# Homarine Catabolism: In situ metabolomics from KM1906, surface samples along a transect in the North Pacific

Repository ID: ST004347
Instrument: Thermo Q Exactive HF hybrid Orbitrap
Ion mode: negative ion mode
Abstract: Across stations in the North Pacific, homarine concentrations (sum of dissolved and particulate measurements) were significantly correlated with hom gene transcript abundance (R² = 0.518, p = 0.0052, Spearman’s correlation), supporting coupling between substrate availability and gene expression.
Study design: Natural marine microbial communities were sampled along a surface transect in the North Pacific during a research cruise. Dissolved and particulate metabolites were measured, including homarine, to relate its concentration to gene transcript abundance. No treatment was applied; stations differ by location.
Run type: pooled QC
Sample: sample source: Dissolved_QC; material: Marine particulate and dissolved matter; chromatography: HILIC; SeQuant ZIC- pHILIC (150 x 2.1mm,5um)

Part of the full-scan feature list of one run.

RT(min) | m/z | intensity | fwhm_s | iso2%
17.41 | 67.029 | 1.1e5 | 19 | -
17.41 | 135.067 | 7.7e4 | 6 | -
17.41 | 162.078 | 6.6e4 | 6 | -
17.41 | 72.992 | 6.3e4 | 11 | -
17.41 | 137.046 | 5.9e4 | 7 | -
17.41 | 160.062 | 4.8e4 | 11 | -
17.42 | 107.024 | 2.6e5 | 9 | -
17.42 | 93.008 | 2.4e5 | 6 | -
17.42 | 147.067 | 2.4e5 | 9 | -
17.42 | 124.051 | 2.3e5 | 9 | -
17.42 | 149.046 | 2.1e5 | 9 | -
17.42 | 177.078 | 2.1e5 | 9 | -
17.42 | 187.062 | 1.9e5 | 8 | -
17.42 | 160.051 | 1.9e5 | 9 | -
17.42 | 125.035 | 1.8e5 | 9 | -
17.42 | 172.062 | 1.6e5 | 10 | -
17.42 | 133.040 | 1.6e5 | 4 | -
17.42 | 164.046 | 1.4e5 | 9 | -
17.42 | 190.073 | 1.2e5 | 11 | -
17.42 | 138.030 | 1.0e5 | 17 | -
17.42 | 96.008 | 1.0e5 | 9 | -
17.42 | 150.030 | 9.3e4 | 19 | -
17.42 | 120.019 | 8.8e4 | 12 | -
17.42 | 135.030 | 7.9e4 | 24 | -
17.42 | 205.073 | 7.4e4 | 10 | -
17.42 | 118.926 | 4.8e4 | 12 | -
17.42 | 94.040 | 4.5e4 | 9 | -
17.44 | 171.067 | 3.2e5 | 5 | -
17.44 | 90.009 | 3.1e5 | 4 | -
17.44 | 107.043 | 3.1e5 | 9 | -
17.44 | 186.078 | 2.3e5 | 13 | -
17.44 | 137.035 | 1.9e5 | 9 | -
17.44 | 161.046 | 1.6e5 | 12 | -
17.44 | 119.024 | 1.6e5 | 7 | -
17.44 | 146.072 | 1.6e5 | 11 | -
17.44 | 116.024 | 1.6e5 | 6 | -
17.44 | 202.074 | 1.6e5 | 8 | -
17.44 | 146.035 | 1.5e5 | 13 | -
17.44 | 216.089 | 1.4e5 | 11 | -
17.44 | 166.062 | 1.3e5 | 33 | -
17.44 | 173.083 | 1.2e5 | 20 | -
17.44 | 228.089 | 1.1e5 | 10 | -
17.44 | 161.083 | 8.5e4 | 12 | -
17.44 | 143.036 | 7.3e4 | 6 | -
17.44 | 225.089 | 7.1e4 | 11 | -
17.44 | 300.904 | 6.0e4 | 62 | -
17.44 | 99.044 | 5.9e4 | 11 | -
17.44 | 200.058 | 5.9e4 | 6 | -
17.45 | 222.915 | 2.1e5 | 76 | -
17.45 | 166.957 | 2.0e5 | 100 | -
17.45 | 233.924 | 6.4e4 | 32 | -
17.45 | 93.020 | 6.0e4 | 14 | -
17.45 | 146.024 | 5.3e4 | 26 | -
17.45 | 319.900 | 4.4e4 | 10 | -
17.45 | 196.929 | 4.3e4 | 8 | -
17.47 | 262.908 | 1.3e5 | 54 | -
17.47 | 204.913 | 7.1e4 | 57 | -
17.48 | 212.239 | 1.8e5 | 5 | -
17.50 | 184.968 | 8.4e4 | 38 | -
17.50 | 299.914 | 4.1e4 | 4 | -
17.52 | 122.967 | 2.5e5 | 27 | -
17.52 | 292.892 | 6.8e4 | 65 | -
17.52 | 112.998 | 5.0e4 | 18 | -
17.53 | 99.019 | 1.4e5 | 18 | -
17.53 | 235.954 | 9.8e4 | 52 | -
17.53 | 133.059 | 5.9e4 | 14 | -
17.55 | 313.932 | 6.2e4 | 29 | -
17.55 | 140.965 | 5.3e4 | 12 | -
17.55 | 129.030 | 5.2e4 | 19 | -
17.56 | 211.913 | 2.4e5 | 11 | -
17.56 | 61.003 | 8.2e4 | 8 | -
17.56 | 235.122 | 4.8e4 | 14 | -
17.56 | 244.906 | 4.5e4 | 13 | -
17.58 | 214.082 | 3.2e5 | 9 | -
17.58 | 228.932 | 2.9e5 | 76 | -
17.58 | 156.943 | 2.7e5 | 111 | -
17.58 | 310.903 | 1.2e5 | 46 | -
17.58 | 61.970 | 7.9e4 | 18 | -
17.58 | 216.922 | 7.7e4 | 16 | -
17.58 | 133.040 | 7.6e4 | 13 | -
17.58 | 117.091 | 6.4e4 | 25 | -
17.58 | 74.992 | 6.3e4 | 9 | -
17.58 | 357.885 | 4.6e4 | 8 | -
17.58 | 140.977 | 4.6e4 | 5 | -
17.58 | 191.093 | 4.2e4 | 13 | -
17.58 | 270.993 | 4.2e4 | 6 | -
17.60 | 61.008 | 5.5e4 | 19 | -
17.61 | 61.036 | 5.8e4 | 15 | -
17.61 | 360.889 | 5.6e4 | 17 | -
17.61 | 151.062 | 5.0e4 | 11 | -
17.63 | 458.841 | 8.3e4 | 57 | -
17.63 | 225.004 | 7.0e4 | 13 | -
17.63 | 72.008 | 4.7e4 | 8 | -
17.64 | 107.024 | 2.3e5 | 9 | -
17.64 | 107.037 | 5.8e4 | 8 | -
17.64 | 150.030 | 5.1e4 | 8 | -
17.66 | 232.925 | 3.3e5 | 55 | -
17.66 | 162.067 | 1.9e5 | 9 | -
17.66 | 294.904 | 9.8e4 | 57 | -
17.66 | 155.946 | 8.1e4 | 36 | -
